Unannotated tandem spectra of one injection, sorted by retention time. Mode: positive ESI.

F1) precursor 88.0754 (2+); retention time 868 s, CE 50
m_z = [88.0756, 70.0650, 43.0178, 46.7165, 40.1810, 105.3342, 44.3387, 163.0728, 45.8103]
relInt = [100, 51, 27, 10, 9, 9, 9, 8, 8]

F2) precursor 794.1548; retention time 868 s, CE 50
m_z = [228.4243, 84.0808, 160.4975, 182.7116, 420.0742, 104.7878]
relInt = [100, 91, 80, 74, 73, 71]

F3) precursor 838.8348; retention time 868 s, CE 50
m_z = [110.0712, 120.0809, 136.0764, 129.1025, 96.0922, 436.3732, 96.9234]
relInt = [100, 68, 51, 42, 41, 35, 34]

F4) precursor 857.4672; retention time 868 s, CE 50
m_z = [497.9229, 602.9362]
relInt = [100, 97]

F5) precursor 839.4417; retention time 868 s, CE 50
m_z = [110.0715, 129.1029, 120.0808, 136.0760, 825.5024, 808.4193, 320.2045, 94.1123]
relInt = [100, 46, 41, 36, 31, 28, 27, 27]

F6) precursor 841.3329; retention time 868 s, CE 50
m_z = [767.4430, 654.3607, 467.1913, 768.4492, 820.4860, 637.3301, 655.3552, 553.3094, 749.4354, 772.4196]
relInt = [100, 77, 38, 37, 36, 35, 30, 30, 26, 26]

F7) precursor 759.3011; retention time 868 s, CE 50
m_z = [758.6557, 5829.7485, 3284.2495, 874.4500]
relInt = [100, 96, 79, 71]

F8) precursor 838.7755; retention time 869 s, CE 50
m_z = [110.0713, 120.0808, 237.5229]
relInt = [100, 63, 31]

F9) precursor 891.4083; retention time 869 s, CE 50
m_z = [654.3572, 767.4481, 768.4346, 865.4779, 553.3124, 848.4653, 842.1248, 820.4695, 555.1233]
relInt = [100, 64, 49, 39, 38, 36, 36, 35, 26]

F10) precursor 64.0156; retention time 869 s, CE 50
m_z = [45.5106, 40.0958, 60.4375, 59.9534, 43.3296, 62.0022, 55.1785, 42.4293, 47.3267, 47.9120]
relInt = [100, 91, 89, 84, 84, 81, 80, 77, 76, 75]

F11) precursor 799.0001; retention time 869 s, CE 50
m_z = [413.1924]
relInt = [100]

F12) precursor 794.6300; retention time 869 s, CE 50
m_z = [110.0716, 85.9586, 488.9963, 119.1030]
relInt = [100, 82, 73, 67]

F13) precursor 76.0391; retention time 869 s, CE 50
m_z = [76.0395, 68.6523, 46.6440, 53.0027]
relInt = [100, 60, 58, 57]

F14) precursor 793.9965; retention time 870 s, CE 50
m_z = [97.9578, 92.1024, 149.0457]
relInt = [100, 98, 96]

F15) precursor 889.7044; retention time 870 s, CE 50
m_z = [767.4460]
relInt = [100]

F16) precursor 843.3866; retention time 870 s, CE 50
m_z = [615.0383]
relInt = [100]

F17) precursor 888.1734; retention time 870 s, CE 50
m_z = [110.0713, 401.6786, 120.0810, 129.1011]
relInt = [100, 40, 34, 34]

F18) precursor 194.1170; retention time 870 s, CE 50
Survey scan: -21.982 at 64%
m_z = [135.0436, 194.1181, 58.0652, 107.0499, 94.9380]
relInt = [100, 46, 22, 21, 11]

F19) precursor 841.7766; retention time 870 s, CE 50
m_z = [767.4351, 654.3589, 768.4384, 655.3660, 772.4132, 553.3048, 749.4473, 795.4120, 538.2234, 839.7180]
relInt = [100, 83, 55, 44, 37, 32, 30, 29, 29, 29]

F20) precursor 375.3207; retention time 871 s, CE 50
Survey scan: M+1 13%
m_z = [287.0565, 65.8731, 367.9824, 83.6308, 57.4455, 61.6792, 235.8011, 94.1806, 111.7711, 65.5009]
relInt = [100, 95, 94, 90, 87, 85, 84, 84, 79, 73]

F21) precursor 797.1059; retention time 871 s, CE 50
m_z = [654.3614, 767.4446, 768.4471, 553.3060, 772.9253, 749.4346, 787.4358, 538.2318, 637.3398, 467.1894]
relInt = [100, 71, 58, 56, 47, 39, 37, 34, 33, 33]

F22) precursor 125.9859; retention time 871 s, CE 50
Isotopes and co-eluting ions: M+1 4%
m_z = [108.0444, 84.9599, 81.0055, 45.0304]
relInt = [100, 68, 52, 43]

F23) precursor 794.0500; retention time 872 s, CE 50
m_z = [1201.9698, 910.0067]
relInt = [100, 94]

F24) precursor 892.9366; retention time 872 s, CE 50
m_z = [821.0100, 767.4373, 654.3636, 577.7208]
relInt = [100, 98, 94, 85]

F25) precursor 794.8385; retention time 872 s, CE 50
m_z = [641.8522, 605.2841, 523.5280, 785.6456, 419.8768]
relInt = [100, 89, 78, 78, 75]

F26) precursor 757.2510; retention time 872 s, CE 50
m_z = [654.3602, 733.3974, 621.3531, 458.0860]
relInt = [100, 87, 80, 66]

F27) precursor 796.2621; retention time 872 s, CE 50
m_z = [666.9710]
relInt = [100]

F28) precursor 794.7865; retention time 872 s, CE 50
m_z = [209.7608, 145.9146, 413.5159, 294.5890, 94.2619]
relInt = [100, 99, 89, 84, 84]

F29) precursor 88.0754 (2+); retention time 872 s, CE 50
m_z = [88.0754, 70.0651, 43.0178, 91.3140, 71.0490, 82.4838, 40.5175, 75.9468, 61.3562, 166.2586]
relInt = [100, 49, 18, 11, 10, 9, 9, 9, 9, 9]

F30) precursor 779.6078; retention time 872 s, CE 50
m_z = [701.0826, 661.4192, 625.2720]
relInt = [100, 99, 97]

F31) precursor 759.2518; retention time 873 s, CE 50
m_z = [696.0287]
relInt = [100]

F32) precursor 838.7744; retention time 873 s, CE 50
m_z = [110.0714, 120.0806, 129.1030, 545.0479, 293.3232]
relInt = [100, 75, 41, 32, 30]

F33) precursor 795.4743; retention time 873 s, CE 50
m_z = [110.0712, 283.8196, 466.6086, 158.6628, 155.2216]
relInt = [100, 80, 76, 67, 63]

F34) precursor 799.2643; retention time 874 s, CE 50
m_z = [1197.6329, 4495.3267, 843.3235, 3221.4333]
relInt = [100, 88, 79, 77]

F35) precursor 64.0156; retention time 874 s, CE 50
m_z = [52.2276, 47.1961]
relInt = [100, 87]

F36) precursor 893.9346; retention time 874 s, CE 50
m_z = [654.3567]
relInt = [100]

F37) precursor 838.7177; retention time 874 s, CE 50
m_z = [110.0714, 129.1021, 120.0808, 136.0759]
relInt = [100, 69, 44, 37]

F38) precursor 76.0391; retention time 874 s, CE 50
m_z = [76.0390, 73.6461, 55.9767, 45.7168]
relInt = [100, 73, 71, 68]

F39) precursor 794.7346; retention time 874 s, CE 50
m_z = [228.4221, 110.0709]
relInt = [100, 68]

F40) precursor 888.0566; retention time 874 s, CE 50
m_z = [110.0714, 120.0806, 129.1032, 480.4574, 230.0960, 311.3652]
relInt = [100, 67, 50, 48, 39, 38]

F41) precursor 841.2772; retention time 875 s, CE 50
m_z = [767.4377, 654.3539, 553.3078, 768.4551, 655.3652, 772.4214, 554.2900, 546.2635, 637.3340, 772.9191]
relInt = [100, 89, 45, 36, 35, 32, 32, 26, 26, 26]

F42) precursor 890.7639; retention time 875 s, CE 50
m_z = [767.4383, 654.3580, 820.4863, 467.1889, 553.3104, 768.4449, 866.4946, 772.4250, 655.3652, 656.3680]
relInt = [100, 88, 53, 49, 47, 41, 37, 37, 35, 33]

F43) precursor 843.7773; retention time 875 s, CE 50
m_z = [767.4477, 818.6766, 671.7001]
relInt = [100, 75, 61]

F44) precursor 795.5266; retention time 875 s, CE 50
m_z = [110.0715, 718.9250, 432.7626, 746.0320, 210.8492, 553.8076, 180.1171]
relInt = [100, 67, 63, 60, 56, 55, 55]

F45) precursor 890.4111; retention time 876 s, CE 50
m_z = [654.3571, 767.4413, 553.3103, 750.4362, 768.4390, 637.3355, 866.5051, 655.3596, 820.4857, 636.8470]
relInt = [100, 97, 54, 45, 44, 39, 37, 37, 36, 33]

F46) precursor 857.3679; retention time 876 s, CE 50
m_z = [448.6861, 404.2492, 426.5983]
relInt = [100, 99, 92]

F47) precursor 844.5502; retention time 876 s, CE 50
m_z = [790.0233, 768.4664, 783.6482]
relInt = [100, 88, 81]

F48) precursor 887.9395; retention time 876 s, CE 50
m_z = [110.0715, 129.1025, 317.0457, 97.9870]
relInt = [100, 60, 41, 31]

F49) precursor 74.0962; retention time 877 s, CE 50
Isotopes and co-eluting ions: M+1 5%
m_z = [74.0963, 46.0650]
relInt = [100, 10]

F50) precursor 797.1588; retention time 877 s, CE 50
m_z = [654.3595, 767.4416, 553.3143, 749.4338, 768.4338, 772.9175, 655.3624, 538.2240, 451.2498, 772.4106]
relInt = [100, 77, 43, 39, 37, 34, 33, 32, 30, 30]

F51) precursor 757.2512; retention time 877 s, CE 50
m_z = [654.3543]
relInt = [100]

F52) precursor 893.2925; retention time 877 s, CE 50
m_z = [767.4419, 534.3009, 412.7799]
relInt = [100, 89, 81]

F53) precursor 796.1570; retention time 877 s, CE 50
m_z = [748.3933, 561.6180]
relInt = [100, 90]

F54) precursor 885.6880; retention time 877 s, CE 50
m_z = [758.9714]
relInt = [100]

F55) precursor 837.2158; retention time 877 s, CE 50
m_z = [110.0713, 212.3753, 110.2999, 142.4094, 186.0717, 274.6501]
relInt = [100, 31, 30, 27, 25, 24]

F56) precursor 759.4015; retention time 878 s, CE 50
m_z = [759.4030, 759.2485, 1888.5476]
relInt = [100, 98, 88]

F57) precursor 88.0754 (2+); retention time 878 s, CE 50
m_z = [88.0755, 70.0651, 43.0179]
relInt = [100, 52, 26]

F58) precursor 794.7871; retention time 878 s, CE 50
m_z = [110.0707, 239.1436, 195.1965, 277.8568]
relInt = [100, 92, 74, 70]

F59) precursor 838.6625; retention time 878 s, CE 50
m_z = [110.0715, 120.0810, 129.1017]
relInt = [100, 41, 37]

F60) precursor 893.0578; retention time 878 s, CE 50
m_z = [855.6591, 526.0822]
relInt = [100, 86]

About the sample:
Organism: Homo sapiens (uninfected)
Acquired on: Thermo Orbitrap Exploris 240
Run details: dose: 41 µM; time: 8 h; material: red blood cells; health: uninfected; chromatography: HILIC; Atlantis Premier BEH Z-HILIC (100 x 2.1mm, 1.7um)
Project: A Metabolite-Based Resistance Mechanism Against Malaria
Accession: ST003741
